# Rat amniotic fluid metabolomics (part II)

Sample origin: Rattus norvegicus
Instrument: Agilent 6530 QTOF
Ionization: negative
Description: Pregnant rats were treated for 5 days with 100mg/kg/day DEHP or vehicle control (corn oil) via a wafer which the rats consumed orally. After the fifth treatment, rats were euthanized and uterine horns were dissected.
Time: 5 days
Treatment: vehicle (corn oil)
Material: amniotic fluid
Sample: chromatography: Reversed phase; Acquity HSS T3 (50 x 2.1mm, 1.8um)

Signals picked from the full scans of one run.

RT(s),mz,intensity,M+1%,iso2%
1111,267.849,1.2e3,-,-
1112,279.867,1.5e3,-,-
1113,178.965,1.0e3,-,-
1114,270.207,2.6e3,21,-
1115,162.839,1.8e3,17,-
1115,221.843,1.4e3,-,-
1115,219.849,1.3e3,-,-
1115,152.980,1.2e3,-,-
1115,136.893,9.6e2,-,-
1115,201.889,1.5e3,-,-
1116,225.065,1.3e3,-,-
1117,541.338,4.6e3,35,-
1117,145.929,1.6e3,-,-
1118,531.309,2.3e3,46,44
1118,134.865,2.1e3,-,-
1118,395.243,1.9e3,-,-
1118,219.847,1.8e3,-,-
1118,203.888,9.4e2,-,-
1119,431.221,1.8e3,-,-
1119,125.873,9.6e2,-,-
1119,271.835,9.6e2,-,-
1120,346.202,9.8e2,-,-
1120,146.934,1.3e3,-,-
1121,187.874,1.0e3,-,-
1121,581.241,1.7e3,-,-
1121,224.563,9.5e2,-,-
1122,173.926,2.0e3,-,-
1122,283.113,1.4e3,-,-
1122,230.953,9.3e2,-,-
1122,265.852,1.5e3,-,-
1122,178.969,9.7e2,-,-
1122,129.973,9.6e2,-,-
1122,239.903,9.1e2,-,-
1123,128.951,1.0e3,-,-
1123,267.849,1.2e3,-,-
1123,288.616,9.5e2,-,-
1124,257.819,1.7e3,-,-
1124,269.840,1.4e3,-,-
1124,279.868,1.1e3,-,-
1125,207.933,1.2e3,-,-
1126,291.161,1.2e3,-,-
1126,154.974,9.7e2,-,-
1126,255.822,1.8e3,-,-
1127,235.924,1.2e3,-,-
1129,349.165,4.0e3,19,-
1129,134.892,2.1e3,-,-
1129,238.078,1.9e3,-,-
1130,225.069,9.2e2,-,-
1130,269.843,9.1e2,-,-
1130,393.227,1.3e3,-,-
1131,349.237,5.0e3,24,-
1131,145.928,1.9e3,-,-
1131,175.959,1.5e3,-,-
1132,281.863,9.7e2,-,-
1133,225.065,1.3e3,-,-
1133,221.946,3.2e3,-,-
1133,368.889,9.5e2,-,-
1134,967.005,2.5e3,26,-
1134,982.991,2.1e3,-,-
1134,956.975,1.1e3,-,-
1135,203.883,1.1e3,-,-
1135,155.001,1.0e3,-,-
1136,627.284,2.6e3,50,18
1136,609.325,1.7e3,47,-
1136,329.174,1.4e3,-,-
1138,207.836,2.2e3,-,-
1138,229.180,1.1e3,-,-
1138,293.176,9.9e2,-,-
1139,178.962,9.6e2,-,-
1140,508.875,9.5e2,-,-
1140,136.894,1.1e3,-,-
1141,134.864,1.7e3,-,-
1142,134.891,1.9e3,-,-
1144,281.864,9.8e2,-,-
1144,525.344,9.8e2,32,-
1144,280.621,1.7e3,-,-
1146,187.874,1.1e3,-,-
1146,146.934,1.4e3,-,-
1147,368.885,9.4e2,-,-
1148,221.842,1.0e3,-,-
1148,269.841,1.1e3,-,-
1149,207.934,1.2e3,-,-
1149,192.928,1.0e3,-,-
1149,235.925,9.4e2,-,-
1150,134.864,1.8e3,-,-
1151,238.931,1.0e3,-,-
1152,224.062,3.0e3,-,-
1152,372.901,1.5e3,-,-
1152,178.963,9.9e2,-,-
1154,145.926,1.5e3,-,-
1154,378.920,1.3e3,-,-
1155,219.847,1.7e3,-,-
1156,215.870,1.4e3,-,-
1156,134.888,2.0e3,-,-
1156,132.936,9.8e2,-,-
1157,146.935,1.2e3,-,-
1158,154.994,1.0e3,-,-
1158,282.099,9.4e2,-,-
1160,134.865,2.0e3,-,-
1161,229.181,1.3e3,-,-
